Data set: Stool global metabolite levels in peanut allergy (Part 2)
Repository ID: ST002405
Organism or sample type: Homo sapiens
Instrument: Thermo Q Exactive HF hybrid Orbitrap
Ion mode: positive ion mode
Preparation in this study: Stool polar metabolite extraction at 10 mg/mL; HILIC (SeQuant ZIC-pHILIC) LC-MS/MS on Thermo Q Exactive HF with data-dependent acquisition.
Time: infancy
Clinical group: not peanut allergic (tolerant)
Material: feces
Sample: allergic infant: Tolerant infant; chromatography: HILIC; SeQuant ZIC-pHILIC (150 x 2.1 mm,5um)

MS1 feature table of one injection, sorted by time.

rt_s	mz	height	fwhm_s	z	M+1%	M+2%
431	586.1802	2.6e5	31	1	32	-
431	294.1560	2.5e5	35	-	-	-
431	179.0815	2.2e5	20	-	-	-
431	171.1496	2.2e5	40	-	-	-
431	218.1027	2.1e5	24	-	-	-
431	364.1345	1.9e5	12	-	-	-
431	204.1234	1.5e5	25	-	-	-
431	199.0708	1.4e5	5	-	-	-
431	240.1078	1.4e5	8	-	-	-
431	201.1241	1.3e5	12	-	-	-
431	195.0880	1.1e5	8	-	-	-
431	341.1688	1.0e5	15	-	-	-
431	245.1137	1.0e5	15	-	-	-
431	263.1017	1.0e5	17	-	-	-
432	175.1081	4.5e5	20	-	-	-
432	295.0649	4.5e5	14	1	12	-
432	274.1542	1.6e5	9	-	-	-
432	175.0022	1.3e5	14	-	-	-
432	126.0552	1.0e5	28	-	-	-
432	482.2320	9.9e4	19	-	-	-
434	364.1383	1.2e5	13	-	-	-
434	139.0528	1.1e5	14	-	-	-
434	277.1154	1.1e5	21	-	-	-
435	137.0178	4.7e5	9	-	-	-
435	200.0542	1.8e5	17	-	-	-
435	90.0919	1.4e5	9	-	-	-
435	234.0783	1.3e5	24	-	-	-
435	155.0455	1.1e5	17	-	-	-
435	210.1151	1.0e5	8	-	-	-
436	137.0736	3.2e5	7	-	-	-
436	205.1188	2.4e5	8	-	-	-
436	237.1223	2.0e5	22	-	-	-
436	127.0618	1.3e5	17	-	-	-
436	175.1233	1.1e5	8	-	-	-
436	482.2371	1.1e5	19	-	-	-
438	198.0746	2.3e5	16	-	-	-
438	137.0154	1.9e5	8	-	-	-
438	137.0638	1.7e5	15	-	-	-
438	432.2219	1.2e5	21	-	-	-
440	431.2230	5.1e5	23	1	27	-
